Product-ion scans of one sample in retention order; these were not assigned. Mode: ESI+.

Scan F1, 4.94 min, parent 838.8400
226.952, 100 | 158.964, 62 | 90.977, 45 | 362.925, 14 | 555.640, 8 | 688.832, 7 | 554.771, 7 | 235.748, 6 | 108.056, 6 | 140.177, 6 | 286.152, 6 | 538.066, 6

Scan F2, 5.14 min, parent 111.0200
69.045, 100 | 70.066, 64

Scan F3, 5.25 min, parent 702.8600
226.952, 100 | 90.977, 72 | 158.964, 65 | 362.926, 12

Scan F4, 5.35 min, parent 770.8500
226.952, 100 | 158.964, 47 | 90.977, 45 | 362.928, 15 | 612.023, 4 | 730.382, 4

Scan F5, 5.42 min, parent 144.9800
121.966, 100 | 62.930, 18 | 103.956, 12 | 144.982, 6

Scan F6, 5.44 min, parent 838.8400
226.952, 100 | 90.977, 42 | 158.965, 42 | 362.927, 8 | 523.552, 5 | 169.081, 5 | 395.270, 4

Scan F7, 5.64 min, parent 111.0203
69.045, 100 | 70.065, 56 | 88.004, 20

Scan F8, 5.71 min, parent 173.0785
90.977, 100 | 173.079, 99 | 91.911, 5 | 155.064, 5

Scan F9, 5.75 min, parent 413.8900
90.977, 100 | 158.964, 26 | 64.978, 14 | 226.954, 8 | 207.892, 7 | 256.202, 7 | 58.996, 7 | 150.040, 7 | 101.070, 6 | 64.952, 6

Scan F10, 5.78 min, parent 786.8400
174.953, 100 | 200.953, 47 | 310.928, 39 | 64.978, 38 | 378.917, 18 | 242.941, 18 | 91.911, 8 | 226.952, 7 | 446.904, 5

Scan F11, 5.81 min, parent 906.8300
226.952, 100 | 158.964, 55 | 90.977, 39 | 362.926, 18 | 430.914, 11

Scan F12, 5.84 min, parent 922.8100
174.953, 100 | 200.952, 50 | 64.978, 29 | 90.977, 27 | 310.928, 24 | 226.952, 12 | 242.942, 11 | 378.917, 9 | 552.776, 8 | 637.331, 7 | 517.076, 6 | 276.996, 6 | 64.047, 5

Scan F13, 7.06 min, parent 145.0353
122.019, 100 | 84.960, 44 | 121.966, 12 | 97.008, 9 | 102.970, 6

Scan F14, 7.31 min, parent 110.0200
87.004, 100 | 77.999, 15 | 96.010, 14 | 72.937, 9 | 81.034, 5 | 67.055, 4

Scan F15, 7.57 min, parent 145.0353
122.019, 100 | 84.960, 47 | 121.966, 13 | 102.970, 9 | 97.008, 8

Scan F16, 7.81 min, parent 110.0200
87.004, 100 | 77.999, 13 | 96.010, 5

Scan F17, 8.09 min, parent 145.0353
122.019, 100 | 84.960, 63 | 121.966, 17 | 102.970, 9 | 97.008, 8 | 120.981, 5 | 85.963, 4

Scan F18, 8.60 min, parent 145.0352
122.019, 100 | 84.960, 61 | 121.966, 13 | 102.970, 11 | 97.008, 8 | 104.009, 5 | 85.963, 5

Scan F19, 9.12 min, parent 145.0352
122.019, 100 | 84.960, 64 | 121.966, 14 | 102.970, 11 | 97.008, 8

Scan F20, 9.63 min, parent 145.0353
122.019, 100 | 84.960, 59 | 121.967, 14 | 102.970, 10 | 97.008, 8 | 120.981, 5

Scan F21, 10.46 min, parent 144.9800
121.966, 100 | 62.930, 20 | 103.956, 12 | 144.982, 5

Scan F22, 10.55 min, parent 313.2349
313.236, 100 | 179.115, 11 | 132.951, 11 | 276.019, 11 | 302.130, 11 | 95.086, 10 | 79.938, 10 | 243.873, 10 | 70.096, 10

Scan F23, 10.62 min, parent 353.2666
353.267, 100 | 80.948, 13 | 90.976, 10 | 253.728, 3 | 95.058, 3 | 236.203, 3

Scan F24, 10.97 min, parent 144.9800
121.966, 100 | 62.930, 19 | 103.956, 11 | 144.982, 6

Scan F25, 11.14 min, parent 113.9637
96.081, 100 | 61.976, 82 | 69.070, 76

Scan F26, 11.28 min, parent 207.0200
115.964, 100 | 133.975, 30 | 184.002, 10 | 165.991, 6 | 116.972, 6 | 156.991, 5

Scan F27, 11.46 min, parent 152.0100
88.004, 100 | 97.010, 46 | 111.020, 23 | 115.964, 18 | 100.014, 15 | 89.002, 14 | 133.975, 12 | 98.007, 9 | 138.981, 8 | 78.999, 6

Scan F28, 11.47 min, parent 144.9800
121.966, 100 | 62.930, 19 | 103.956, 12 | 144.982, 6

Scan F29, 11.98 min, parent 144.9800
121.966, 100 | 62.930, 19 | 103.956, 13 | 144.982, 6

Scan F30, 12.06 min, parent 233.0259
104.009, 100 | 87.977, 65 | 147.014, 30 | 105.004, 10 | 181.966, 7 | 61.045, 5

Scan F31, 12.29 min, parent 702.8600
226.952, 100 | 90.977, 77 | 158.965, 68 | 362.929, 8 | 91.912, 6 | 673.914, 4

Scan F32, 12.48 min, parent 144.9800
121.966, 100 | 62.930, 20 | 103.956, 12 | 144.982, 6

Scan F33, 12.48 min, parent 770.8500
226.952, 100 | 158.964, 90 | 90.977, 62 | 434.820, 8 | 399.703, 8 | 362.926, 7 | 621.733, 7 | 113.932, 6 | 180.882, 6

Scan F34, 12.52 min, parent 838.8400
226.952, 100 | 158.964, 51 | 90.977, 30 | 362.926, 12 | 399.370, 7 | 619.051, 6 | 92.989, 6 | 252.798, 6 | 66.895, 6 | 70.102, 5

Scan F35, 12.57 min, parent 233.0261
104.008, 100 | 87.977, 39 | 147.014, 26 | 105.004, 7 | 120.084, 7 | 190.957, 5 | 69.981, 5

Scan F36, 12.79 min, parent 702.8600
226.952, 100 | 90.977, 75 | 158.964, 73 | 362.930, 5 | 294.940, 5

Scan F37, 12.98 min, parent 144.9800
121.966, 100 | 62.930, 20 | 103.956, 12 | 144.982, 6

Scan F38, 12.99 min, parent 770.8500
226.952, 100 | 90.977, 64 | 158.964, 63 | 362.929, 7 | 362.279, 5 | 441.043, 5 | 229.968, 4

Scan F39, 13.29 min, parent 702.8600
226.952, 100 | 90.977, 63 | 158.964, 55 | 362.928, 10 | 294.939, 5

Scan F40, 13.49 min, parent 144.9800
121.966, 100 | 62.930, 19 | 103.956, 11 | 144.982, 6

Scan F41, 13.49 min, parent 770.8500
226.952, 100 | 90.977, 49 | 158.964, 45 | 362.926, 6 | 336.207, 4

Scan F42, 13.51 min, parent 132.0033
90.977, 100 | 88.004, 76 | 97.010, 43 | 89.002, 25 | 91.054, 17 | 115.964, 17 | 98.008, 16

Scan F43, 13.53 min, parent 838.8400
226.952, 100 | 158.964, 49 | 90.977, 46 | 226.930, 5 | 778.259, 5 | 430.915, 5 | 698.527, 5 | 362.926, 4 | 101.856, 4

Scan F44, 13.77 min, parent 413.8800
90.977, 100 | 158.964, 31 | 64.978, 17 | 91.914, 6 | 216.237, 5 | 61.052, 4

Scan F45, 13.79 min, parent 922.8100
174.953, 100 | 200.952, 56 | 64.978, 38 | 310.929, 31 | 242.941, 19 | 378.916, 19 | 90.977, 9 | 226.952, 6 | 158.964, 5 | 410.462, 4

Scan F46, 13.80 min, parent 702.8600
226.952, 100 | 158.964, 66 | 90.977, 56 | 362.927, 9 | 294.939, 5

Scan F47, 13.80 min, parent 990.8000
174.953, 100 | 310.928, 44 | 64.978, 44 | 200.953, 40 | 378.916, 35 | 90.977, 31 | 226.953, 14 | 242.942, 13 | 158.964, 11 | 300.057, 8 | 665.453, 8 | 446.908, 8 | 172.151, 7 | 453.551, 7

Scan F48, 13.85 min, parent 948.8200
200.953, 100 | 64.978, 33 | 91.911, 21 | 336.926, 20 | 226.952, 11 | 158.965, 7 | 423.075, 6 | 380.670, 6 | 405.961, 6 | 798.181, 6 | 272.948, 6 | 90.977, 5 | 728.424, 5 | 293.131, 5

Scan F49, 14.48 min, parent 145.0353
122.019, 100 | 121.966, 45 | 84.960, 16 | 62.930, 8 | 97.008, 7 | 103.956, 6

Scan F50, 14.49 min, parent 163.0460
140.030, 100 | 100.025, 59 | 163.047, 47 | 139.982, 36 | 140.973, 26 | 84.960, 17 | 116.966, 16 | 82.014, 15 | 118.035, 14 | 80.945, 6 | 122.019, 5 | 102.970, 5 | 121.957, 5

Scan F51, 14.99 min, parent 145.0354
122.020, 100 | 84.960, 45 | 121.966, 15 | 102.971, 12 | 97.008, 8

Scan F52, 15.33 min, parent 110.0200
87.004, 100 | 77.999, 9 | 96.010, 5 | 88.005, 5 | 81.034, 4

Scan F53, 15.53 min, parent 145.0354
122.019, 100 | 84.960, 65 | 121.966, 13 | 102.970, 12 | 97.008, 10 | 85.963, 4

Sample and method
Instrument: Q Exactive
This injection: run type: blank
Data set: ONR Primary - Rat - fecal
Tags: ONR, Stool, metabolomics, sleep, GNPS
